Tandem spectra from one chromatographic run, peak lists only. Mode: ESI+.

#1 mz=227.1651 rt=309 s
MZ,rel. int.
84.0879,83
84.9630,259
93.0689,208
99.0680,338
109.1091,227
110.0996,324
111.0841,282
112.0519,208
115.0815,333
121.1013,343
149.0646,1000
149.1283,306
157.0246,245
163.9445,157
175.1413,107
191.1537,343
205.8307,88
210.1049,83
211.1018,185
211.1305,329
227.1664,449

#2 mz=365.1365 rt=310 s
MZ,rel. int.
113.0947,48
123.0727,40
147.0599,36
155.1040,57
158.1219,41
162.9841,81
180.9536,88
180.9879,297
181.0535,79
196.1154,44
211.0977,50
233.0616,41
237.0441,130
239.0362,41
245.1572,62
255.0229,39
255.0583,69
269.1056,38
275.2134,36
278.0968,46
311.1129,66
345.2207,44
347.2360,68
349.1713,69
350.1166,44
363.1531,93
363.2177,90
365.1312,1000

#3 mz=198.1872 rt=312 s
MZ,rel. int.
86.0542,154
87.0358,86
151.1573,173
155.0971,103
161.1277,76
168.0164,37
198.1844,1000

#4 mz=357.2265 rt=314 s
MZ,rel. int.
105.0009,177
105.0330,210
113.1007,295
121.0189,159
127.1122,95
139.0844,103
149.0646,128
149.1000,131
155.0979,118
163.0199,120
163.0739,813
179.0682,625
181.1075,103
183.1257,141
187.0930,105
191.0747,267
205.0731,95
221.1579,185
225.1071,100
227.1278,182
231.1482,274
250.1366,128
273.1513,100
277.2143,161
323.2532,218
339.1991,144
355.2713,210
357.2280,1000

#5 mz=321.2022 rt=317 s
MZ,rel. int.
153.0455,167
157.1244,140
167.0868,152
167.1419,143
169.1075,122
176.0870,161
193.0867,128
202.0849,210
218.1311,131
223.1061,94
225.1317,128
231.1184,219
231.1985,43
241.1108,115
243.0645,36
246.1167,167
254.0983,85
257.0168,231
259.1662,179
261.1067,97
261.1351,243
263.1453,122
278.2074,164
281.1128,195
291.1322,213
319.1806,82
321.1997,1000

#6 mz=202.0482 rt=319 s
MZ,rel. int.
105.0338,200
109.0989,55
160.2000,62
167.0514,55
173.7893,55
183.0926,148
183.1160,194
202.0499,1000

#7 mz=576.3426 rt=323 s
MZ,rel. int.
97.1027,116
125.0967,145
171.0969,82
185.1066,70
189.1119,99
227.1315,234
241.1461,104
245.1452,187
261.1008,359
266.1457,73
269.2075,76
313.1993,76
337.1054,1000
338.1140,127
365.1191,227
366.1350,98
369.2237,161
385.1929,77
387.2499,91
397.1844,69
415.2386,70
539.3067,118
539.3384,78
541.3155,86
543.3519,91
557.2846,85
557.3383,191
573.3217,81

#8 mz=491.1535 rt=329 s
MZ,rel. int.
87.0327,104
91.0550,84
105.0338,473
149.0572,478
150.0627,93
160.9900,277
179.0014,99
191.1161,96
197.0151,306
254.0830,85
267.0529,150
285.0566,188
293.0989,84
297.2152,97
299.2575,102
313.1958,85
329.1744,88
333.9554,94
334.0967,1000
336.6872,86
345.0606,93
371.0760,379
371.1609,136
389.0938,224
475.1084,565
476.0932,85
479.1049,119
489.2780,160

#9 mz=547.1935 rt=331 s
MZ,rel. int.
109.0309,37
118.0939,35
125.0894,57
139.0658,33
157.0886,30
211.1536,29
233.0516,57
233.0751,139
234.0848,48
235.1783,28
247.1449,32
269.2287,36
271.1553,32
279.2367,38
337.1042,1000
338.0376,57
338.1116,251
339.1078,56
359.1837,30
361.2325,30
529.3130,41
529.3632,31
530.3506,27
544.2641,43
545.1119,47
545.1413,27
545.3139,109
545.3469,94

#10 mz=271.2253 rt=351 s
MZ,rel. int.
95.0926,459
96.0520,476
96.0885,467
109.0648,476
123.1166,353
125.0952,533
127.0987,328
137.1336,1000
140.1558,418
141.0713,344
143.1050,615
149.0588,467
173.1285,271
175.1488,377
185.1432,443
200.1021,369
210.9772,591
214.1108,459
217.1848,467
225.2211,303
235.2057,467
241.1264,369
253.1370,320

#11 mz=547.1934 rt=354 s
MZ,rel. int.
89.0524,45
118.0893,47
122.1035,45
133.0836,67
162.0976,51
184.1058,42
189.1159,67
223.0783,42
233.0822,150
233.9933,67
245.1308,60
261.1044,75
262.1136,45
263.0762,48
267.2373,47
282.2130,48
287.1457,58
290.1142,43
301.1813,53
315.1998,50
337.0265,110
337.0984,1000
337.2384,64
338.0740,94
338.1108,198
341.9344,49
369.2582,45
545.3581,109

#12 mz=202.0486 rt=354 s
MZ,rel. int.
153.1283,64
163.8731,36
168.1627,21
185.1167,85
189.9982,74
202.0495,1000

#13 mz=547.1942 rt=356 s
MZ,rel. int.
143.1029,45
163.1035,51
185.1150,69
204.1765,51
205.1498,46
212.1160,54
213.1116,45
221.1233,49
231.1281,47
233.0824,164
253.1769,46
267.2310,59
293.2161,70
296.2300,64
324.1229,52
337.1001,1000
337.2033,99
338.0397,69
338.0977,155
357.2095,56
365.2802,48
371.2371,49
401.2326,49
511.2494,64
528.1732,50
529.3613,50
545.2930,49
545.3301,102

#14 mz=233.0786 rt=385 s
MZ,rel. int.
109.0996,791
124.1192,911
161.0068,821
193.1545,761
197.0382,283
214.1872,1000

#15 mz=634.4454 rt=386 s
MZ,rel. int.
89.0585,33
107.0796,23
121.0671,53
133.0854,79
137.0377,25
147.0781,34
177.1116,84
187.1040,25
247.2045,37
291.1896,40
291.2357,59
299.2009,32
319.2159,77
320.2338,23
331.2730,27
334.2184,23
337.0110,29
337.1029,1000
337.2271,23
338.1023,203
339.1067,56
341.2158,24
365.1304,48
617.3077,25
617.3937,63
618.3788,27
619.4230,26
634.4429,270

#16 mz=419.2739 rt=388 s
MZ,rel. int.
85.1039,26
86.0894,18
105.0301,27
109.0992,18
133.0802,19
145.0687,19
163.0782,145
164.0533,37
177.0911,25
177.1144,29
181.0640,24
197.0094,45
211.0923,19
215.0025,19
233.0117,25
239.1530,34
243.1796,21
259.0991,19
261.1824,18
271.0742,30
293.1346,21
301.1340,18
308.1259,19
325.1692,27
348.1474,19
401.1743,42
401.2025,27
419.2758,1000

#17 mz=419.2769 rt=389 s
MZ,rel. int.
83.0846,16
91.0494,15
105.0336,13
106.0376,14
126.1082,16
136.0637,17
163.0748,254
164.0809,15
177.0998,19
193.1133,16
193.1934,13
197.0066,29
213.1812,14
215.0138,23
239.1404,15
270.1023,14
271.0699,13
275.1220,14
291.0924,20
302.2479,16
346.1367,15
357.3513,14
371.1972,16
385.2386,15
400.2331,14
401.1940,20
417.2670,38
419.2746,1000

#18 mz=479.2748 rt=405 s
MZ,rel. int.
89.0637,62
133.0849,126
137.0001,98
147.0089,50
175.1012,94
177.1149,143
191.0050,63
193.0624,117
200.9963,53
219.0061,704
220.0105,80
237.0145,109
271.2657,57
275.0755,99
279.2507,51
283.1776,195
293.0786,80
297.1664,62
298.1549,49
315.2592,60
328.1430,59
349.1411,363
405.1991,190
423.2262,57
441.3311,63
465.2806,68
465.3800,1000
479.2745,679

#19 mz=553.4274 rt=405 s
MZ,rel. int.
89.0472,59
89.0619,111
93.0694,41
131.0630,54
133.0863,401
161.1021,63
177.0817,54
177.1133,321
183.1998,79
186.0715,45
195.1248,70
221.1299,148
222.1520,47
227.2357,65
239.1456,43
265.1449,55
265.1750,61
271.2620,110
283.1721,100
284.1734,76
315.2890,128
327.2088,67
371.2277,370
372.2315,96
421.3499,44
550.3714,44
551.3474,46
553.4243,1000

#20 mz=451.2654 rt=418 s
MZ,rel. int.
95.0821,249
97.1039,144
131.0234,141
133.0844,129
143.0926,139
149.0417,162
151.1570,122
173.0951,120
181.0883,136
187.0991,224
193.2056,111
205.0677,108
205.1116,113
231.1138,153
234.1257,183
239.1266,177
243.1600,172
273.2639,127
285.2849,266
367.0963,118
395.1784,252
432.2807,165
435.2896,144
435.3662,850
436.3492,195
448.9765,153
449.2525,249
451.2603,1000

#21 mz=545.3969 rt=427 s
MZ,rel. int.
103.0410,33
105.0686,35
111.1160,34
121.1011,33
189.1691,33
197.1080,38
227.1318,39
229.1411,38
233.1528,42
239.1874,39
244.1678,63
255.1627,35
267.0492,41
337.1006,191
338.0533,35
360.2371,45
401.3046,42
447.2781,31
448.3043,34
485.1935,33
485.3521,33
508.3723,36
509.3565,33
527.3689,33
542.4216,38
543.2801,33
543.4005,34
545.3936,1000

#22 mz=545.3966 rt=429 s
MZ,rel. int.
101.0848,81
117.0799,77
157.1233,107
172.1211,99
175.1349,230
188.1563,74
201.1471,80
211.0655,112
215.0937,81
233.1682,162
285.1616,74
292.2196,74
313.2101,113
313.2785,82
337.0391,74
337.1037,306
342.0830,78
371.2335,171
397.1356,81
401.2315,78
427.3001,77
489.3548,80
505.3352,158
507.3099,103
543.2738,85
543.3252,116
543.3599,106
545.3992,1000

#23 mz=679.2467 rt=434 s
MZ,rel. int.
138.0466,21
188.9718,23
273.2448,24
307.2359,24
311.2675,23
332.0349,21
337.1053,469
338.0990,67
339.0973,32
365.0308,25
365.1352,1000
365.2711,20
366.0720,34
366.1331,146
367.1454,44
394.2393,21
422.1987,21
513.4445,20
549.2638,24
567.3665,23
640.4116,26
658.4215,23
675.4160,28
676.3732,22
676.4930,47
677.2031,34
677.2625,28
677.4797,747

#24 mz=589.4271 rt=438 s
MZ,rel. int.
137.1308,30
145.0581,39
175.0879,35
177.1705,42
179.1548,30
184.1184,33
199.1282,29
215.1278,41
245.1849,29
245.2149,30
251.1895,30
252.1042,31
261.1122,28
285.2131,38
293.2105,30
307.2673,29
313.1750,28
318.1808,29
367.2659,29
385.2669,33
411.2526,28
411.3519,83
533.3223,39
579.3730,42
586.4742,68
587.2870,31
587.3278,45
589.4261,1000

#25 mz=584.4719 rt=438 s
MZ,rel. int.
162.1054,153
177.1112,211
188.0981,165
214.1318,130
221.1386,150
233.0350,112
253.1440,142
267.1614,244
273.0693,165
282.1225,171
283.1656,117
283.1902,142
288.0489,135
295.1901,173
333.2209,130
334.1783,130
371.2278,135
374.2784,155
395.3279,193
400.2728,115
430.3722,112
445.2880,127
465.2414,135
509.3323,155
565.4276,135
567.3310,130
567.4050,435
584.4693,1000

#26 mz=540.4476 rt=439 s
MZ,rel. int.
80.9501,83
89.0627,181
99.0460,97
133.0866,223
147.1099,83
177.1039,98
205.1323,84
209.1221,93
214.1376,111
219.1167,89
227.1278,84
239.1444,81
283.1772,107
285.2578,112
327.1976,141
329.3001,100
331.2324,89
377.2130,83
387.0998,90
479.3884,84
488.3664,83
523.3405,128
523.4223,801
524.3494,145
524.4187,292
525.4471,176
527.4066,77
540.4459,1000

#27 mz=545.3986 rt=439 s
MZ,rel. int.
97.0551,25
133.0828,25
133.1487,20
149.0612,20
149.1279,24
160.0324,26
165.0816,17
177.0653,23
177.0894,18
185.1302,22
193.1051,20
213.0656,19
221.1341,28
227.1251,21
279.2191,21
283.2062,20
309.2104,20
336.0391,18
337.0978,146
338.1045,27
349.1885,23
353.1314,24
466.2218,18
467.2878,19
528.3577,18
542.4506,26
543.0647,23
545.4011,1000

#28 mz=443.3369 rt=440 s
MZ,rel. int.
105.0336,303
115.0606,254
123.1170,488
149.0519,368
151.1429,348
179.0435,343
200.1665,249
206.1618,229
241.1578,463
257.1521,303
258.9922,249
259.0307,393
265.2553,343
283.1772,254
285.2455,259
315.1067,254
333.1090,323
341.2986,264
375.3466,293
389.1071,293
389.3131,244
405.3483,328
409.3096,274
423.3141,473
427.2935,249
441.2666,562
441.3285,378
443.3352,1000

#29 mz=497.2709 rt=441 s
MZ,rel. int.
93.0727,196
133.0885,225
149.1140,160
177.1099,218
199.0661,136
205.0880,136
219.0230,145
234.0839,138
235.1637,177
241.1169,160
261.0986,266
283.1812,177
315.1936,136
365.1642,363
366.1972,140
385.1460,429
394.2059,145
405.2811,162
441.1367,179
441.1721,179
441.2083,494
442.2122,392
450.3349,167
479.3122,186
479.3918,1000
480.3954,244
495.2594,934
495.3612,182

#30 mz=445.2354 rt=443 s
MZ,rel. int.
95.0905,154
139.1151,225
143.1094,198
189.1225,151
195.1031,151
211.1546,222
221.2327,142
229.1524,145
242.1634,151
259.0261,157
301.2200,148
301.2880,157
316.0894,139
328.3066,160
329.2764,142
339.2446,148
343.0390,139
346.2540,219
375.2453,142
387.3535,139
410.3526,142
411.3375,169
424.3189,180
428.3677,160
429.3073,154
442.3256,160
443.3312,888
445.2320,1000

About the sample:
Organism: Homo sapiens
MS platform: maXis
Study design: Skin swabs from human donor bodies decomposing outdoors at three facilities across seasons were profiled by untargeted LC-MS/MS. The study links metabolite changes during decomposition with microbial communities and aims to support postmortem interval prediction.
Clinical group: deceased
Method: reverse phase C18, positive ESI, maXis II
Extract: 80% methanol
Material: skin swab
Treatment: decomposition of donor body outdoors
Project: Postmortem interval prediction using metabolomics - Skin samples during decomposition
